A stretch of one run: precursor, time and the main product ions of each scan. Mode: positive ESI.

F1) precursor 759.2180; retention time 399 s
# large
184.073
# medium
757.561; 185.075; 756.561; 735.566
# small
734.582; 735.605; 697.476; 734.555; 125.003; 756.529; 478.333; 741.604

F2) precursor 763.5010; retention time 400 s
# large
184.074; 185.076
# medium
186.078
# small
761.156; 187.080; 125.000; 760.584

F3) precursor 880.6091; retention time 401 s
# large
782.652
# medium
800.661; 620.595; 602.587; 880.602
# small
264.270; 862.598; 638.588; 590.604; 800.715; 862.626

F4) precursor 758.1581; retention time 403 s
# large
184.073
# small
755.602; 185.075; 733.612; 125.001

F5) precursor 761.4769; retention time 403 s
# large
184.072
# medium
185.075; 759.155
# small
125.000; 184.962; 497.339; 86.097; 496.337; 578.520

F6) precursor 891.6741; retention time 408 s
# large
793.674
# medium
811.681; 631.620
# small
613.612; 264.267; 265.271; 630.617; 792.673; 649.631; 873.622

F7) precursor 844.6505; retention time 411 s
# large
786.600
# medium
844.648; 703.564; 184.073

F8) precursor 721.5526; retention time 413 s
# large
721.560; 580.527
# medium
578.523
# small
606.553; 184.072; 579.519; 579.546; 185.077; 186.079; 577.523

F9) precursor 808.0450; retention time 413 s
# large
749.518; 184.072
# medium
625.509; 625.533; 749.590; 652.539
# small
603.532; 762.564; 666.560; 808.034; 808.049; 653.542; 749.635; 649.528; 782.591; 651.546; 603.521

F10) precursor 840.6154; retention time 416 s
# large
655.565
# medium
184.072; 782.565; 823.641
# small
805.638; 185.076; 186.077; 699.546; 207.993; 633.583; 643.589; 354.297

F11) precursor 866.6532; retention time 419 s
# large
806.495; 681.579; 763.460
# medium
624.622; 786.674
# small
606.605; 808.565; 184.072; 659.586; 606.631; 207.996; 763.497; 808.620; 343.189; 836.617; 459.226; 341.300; 343.215; 836.643

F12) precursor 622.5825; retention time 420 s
# large
622.589
# medium
604.591; 59.065
# small
605.517; 327.078; 605.492

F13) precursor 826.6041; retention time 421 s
# large
826.614
# medium
627.533; 768.554
# small
808.678; 184.073; 808.710; 641.578; 646.609; 808.633; 664.618; 766.544; 768.604; 646.633; 628.578; 641.606; 264.269; 185.073; 641.541; 628.599; 341.308; 808.744; 186.074

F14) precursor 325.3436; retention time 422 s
# large
325.339
# medium
69.077

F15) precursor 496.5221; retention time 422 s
# large
438.466
# medium
479.479; 59.064; 414.270; 479.515
# small
302.135; 461.480; 438.502; 479.365

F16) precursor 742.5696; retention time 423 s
# large
724.608; 562.553
# medium
264.267; 544.545
# small
683.494; 580.563; 601.523; 278.283; 627.533; 250.250; 252.268; 282.276

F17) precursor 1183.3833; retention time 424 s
# large
1183.384; 1120.356
# medium
1120.699; 1050.188; 993.659; 1178.047; 937.093; 1139.358; 1120.736; 588.329
# small
1139.702; 1177.726; 1087.335; 1173.286; 1087.660; 614.319; 887.577; 1123.721; 831.011; 1177.699; 1173.236; 937.136

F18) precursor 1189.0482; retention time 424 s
# large
1183.718; 1183.382
# medium
1120.701; 1120.361; 1184.047; 1177.707
# small
1173.251; 1087.664; 993.661; 831.055; 1087.333; 937.115; 1120.399; 574.525; 289.152; 713.393; 902.461; 1183.447; 1050.193; 1050.231; 1123.735; 1124.244

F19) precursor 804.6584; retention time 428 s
# large
746.605
# medium
619.567; 184.073
# small
703.536; 663.567; 605.540; 744.483; 703.563; 340.291

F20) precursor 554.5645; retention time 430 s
# large
536.532
# medium
265.271; 266.275; 264.267
# small
518.520; 283.283; 253.272; 535.526; 284.282; 282.283

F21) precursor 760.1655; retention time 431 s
# large
184.073
# small
741.625; 124.999; 185.077

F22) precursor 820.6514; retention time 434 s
# large
762.601
# medium
679.567; 184.073
# small
635.588

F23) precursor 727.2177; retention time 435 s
# large
339.289; 390.275
# medium
587.525; 340.290; 587.539; 710.550; 444.279
# small
338.281; 587.566; 462.289; 337.276

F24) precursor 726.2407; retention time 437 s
# large
579.535
# medium
339.282
# small
339.305

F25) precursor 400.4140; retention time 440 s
# large
400.416; 344.351
# medium
282.318
# small
283.329; 58.068; 284.323; 284.337; 343.277; 343.255

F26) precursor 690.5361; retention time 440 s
# large
690.545
# medium
313.274; 299.259; 549.522; 392.296; 378.278
# small
422.262; 280.302; 549.566; 294.320; 575.489; 307.301; 575.518; 393.242; 123.111; 293.290; 285.239; 268.267; 436.275; 239.238; 225.221; 466.320

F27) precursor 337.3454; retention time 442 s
# large
337.350; 59.063
# small
57.075; 71.087; 95.086; 81.074; 85.100

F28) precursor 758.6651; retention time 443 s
# large
740.632
# medium
578.575; 265.272; 264.269; 184.072
# small
560.567; 577.571; 266.277; 596.592; 617.568; 739.629; 576.564; 559.562

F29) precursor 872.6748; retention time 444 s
# large
687.629
# medium
814.630
# small
184.073

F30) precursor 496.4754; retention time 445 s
# large
496.470
# medium
338.372
# small
479.466; 125.094; 107.087; 300.324; 479.493; 478.477; 478.224; 461.501; 414.265; 440.451; 212.237; 59.063; 184.068; 440.421

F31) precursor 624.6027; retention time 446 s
# large
624.601
# medium
606.580; 59.063
# small
264.267; 588.556; 588.584; 548.557; 548.527; 589.512; 282.279; 547.459; 566.553; 342.338; 604.634; 622.632

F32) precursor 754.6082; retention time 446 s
# large
613.554; 363.289; 392.292
# medium
391.320; 365.307; 339.290; 364.264; 390.278
# small
416.293; 486.294; 736.566; 362.276; 367.323; 307.299; 393.291; 337.275; 361.275; 605.549; 514.328; 752.158; 294.314; 574.558

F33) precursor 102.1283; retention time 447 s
# large
60.048; 102.129
# medium
60.084

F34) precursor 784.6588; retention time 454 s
# large
622.613; 784.654; 604.601
# medium
766.652
# small
184.073; 643.576; 284.292; 586.586; 725.513

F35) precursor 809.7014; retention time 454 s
# large
791.659
# medium
629.604; 611.593
# small
264.268; 262.252; 628.602; 647.615; 265.270; 263.256; 610.594

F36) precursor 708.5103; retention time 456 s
# large
708.510; 663.452
# medium
607.391; 551.326; 495.263
# small
439.202

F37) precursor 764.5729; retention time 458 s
# large
764.574
# medium
663.447; 102.128
# small
607.392; 551.327; 495.265; 184.073; 579.525; 101.109; 439.199; 579.552

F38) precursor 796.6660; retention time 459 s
# large
778.647; 616.601
# medium
264.268; 598.592; 655.560
# small
634.614; 250.251; 737.561; 794.098; 282.285; 737.530; 586.576

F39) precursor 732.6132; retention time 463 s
# large
591.566; 340.292; 339.289; 341.297; 393.296
# medium
392.292; 394.297
# small
590.561; 714.569; 463.302; 308.301; 589.553; 309.306; 295.317; 464.303; 294.318; 307.300; 467.333; 730.235; 589.696; 462.311

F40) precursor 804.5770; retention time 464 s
# large
804.583
# medium
786.662; 385.273; 420.322
# small
663.569; 624.604; 606.600; 604.590; 264.270; 605.602; 623.608; 508.276; 784.658; 622.591; 622.619; 265.273; 184.072; 785.668; 746.607; 786.560; 621.606; 619.565

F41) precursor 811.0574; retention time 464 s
# large
630.610; 648.625; 751.582; 627.590
# medium
264.267; 265.271; 628.595; 626.576; 629.609
# small
618.599; 184.070; 647.620; 752.637; 750.577; 629.625; 632.647; 811.060; 266.273; 631.621; 627.518; 266.285; 792.679

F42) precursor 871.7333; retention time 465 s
# large
813.683
# medium
871.734; 184.072

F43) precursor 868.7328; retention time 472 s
# large
868.731
# medium
792.667; 630.613
# small
810.679; 264.267; 612.604; 59.063; 648.626; 865.952

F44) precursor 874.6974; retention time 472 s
# large
689.640
# medium
816.644
# small
184.072

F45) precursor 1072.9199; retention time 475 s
# large
410.472; 1072.918
# medium
664.442
# small
665.473; 682.455

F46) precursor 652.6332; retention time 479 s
# large
652.634; 634.610
# medium
264.268; 616.597
# small
59.063; 604.602; 381.304; 252.267; 379.280; 575.510; 547.467; 370.364; 576.569; 282.277; 407.316

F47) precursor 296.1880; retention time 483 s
# large
149.023
# medium
205.085; 279.160
# small
121.027

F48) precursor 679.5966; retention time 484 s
# large
679.594
# medium
59.064
# small
574.496; 663.451; 408.311; 381.299; 407.316; 602.518; 578.594; 380.286; 382.310; 379.273; 408.344; 382.288; 263.241; 660.614; 643.619; 408.331; 621.654; 619.604; 602.550; 264.257

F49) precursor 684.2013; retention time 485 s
# large
684.202
# medium
429.091; 341.018
# small
355.072; 281.051; 266.995; 475.016; 221.087; 667.467; 207.038; 324.995; 667.173; 651.158; 666.451; 295.106; 445.119; 415.045; 73.048; 554.344

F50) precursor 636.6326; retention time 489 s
# large
618.619; 636.638; 264.267
# small
601.525; 600.601; 588.600; 282.278; 619.518; 354.379; 578.602; 59.062; 337.275; 250.260; 252.267; 284.289

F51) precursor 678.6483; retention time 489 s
# large
678.649; 407.316
# medium
381.297; 573.489; 660.639; 661.522; 580.541; 405.302; 661.465
# small
620.599; 620.650; 261.220; 535.345; 379.275; 291.238; 435.345; 643.661; 133.087; 262.257; 237.222; 409.317; 59.061

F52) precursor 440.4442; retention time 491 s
# large
440.447
# medium
340.391; 180.988
# small
408.405; 282.312; 57.072

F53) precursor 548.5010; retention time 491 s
# large
548.496; 475.411; 419.350
# medium
149.058; 531.474; 167.067; 107.048; 475.439; 531.370; 419.376
# small
530.500; 205.131; 219.171

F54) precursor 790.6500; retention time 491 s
# large
790.645
# medium
605.550; 184.073
# small
491.374; 493.385; 601.522; 517.386; 575.505; 519.408; 185.075; 773.622; 649.604; 773.661; 788.098; 265.249

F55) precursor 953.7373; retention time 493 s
# large
953.725
# medium
893.612
# small
895.728; 895.694; 630.611; 184.075; 424.494; 894.683; 59.064; 895.669

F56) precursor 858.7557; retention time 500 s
# large
795.690; 813.702
# medium
184.073; 633.638; 673.612; 678.654
# small
615.621; 264.267; 638.656; 185.075; 696.665; 696.690; 794.684; 695.671; 265.270; 855.991; 796.713; 634.640; 796.687; 632.632; 651.646; 812.703

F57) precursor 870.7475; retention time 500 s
# large
794.686; 184.073; 632.633
# medium
812.696; 264.269; 614.620
# small
59.063; 867.938; 650.644

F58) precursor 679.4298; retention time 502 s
# large
511.239; 679.434
# medium
567.301; 623.358
# small
455.201; 623.397; 567.325; 455.189; 511.278; 455.172; 354.411

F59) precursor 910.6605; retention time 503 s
# large
910.660
# medium
492.368; 850.648
# small
850.609; 852.680; 432.344; 612.405; 552.387; 492.411; 892.770

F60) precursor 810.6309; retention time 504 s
# large
630.619; 264.267; 792.669
# medium
419.349; 669.614; 648.636; 632.623; 184.073
# small
618.603; 627.534; 648.610; 392.289; 421.355; 384.380; 252.263; 391.322; 751.517; 751.553; 808.071; 618.625; 337.283; 612.602

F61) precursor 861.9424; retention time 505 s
# large
354.410; 676.633; 861.950
# medium
826.701; 844.724
# small
664.645; 663.650; 646.652; 664.673; 265.271; 662.665; 633.647; 662.622; 646.625; 508.543; 803.640; 846.692; 826.654; 802.673; 824.674; 682.665; 645.645

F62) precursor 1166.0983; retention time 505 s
# large
354.408; 1166.114; 1166.084
# medium
812.689
# small
794.669; 855.141; 842.171

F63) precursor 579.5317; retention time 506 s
# large
579.532; 301.141
# small
284.298

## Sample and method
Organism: Mus musculus
Sample: material: dorsal root ganglia; treatment: high-fat diet; time: 16 weeks of age; strain: C57BL/6
Project: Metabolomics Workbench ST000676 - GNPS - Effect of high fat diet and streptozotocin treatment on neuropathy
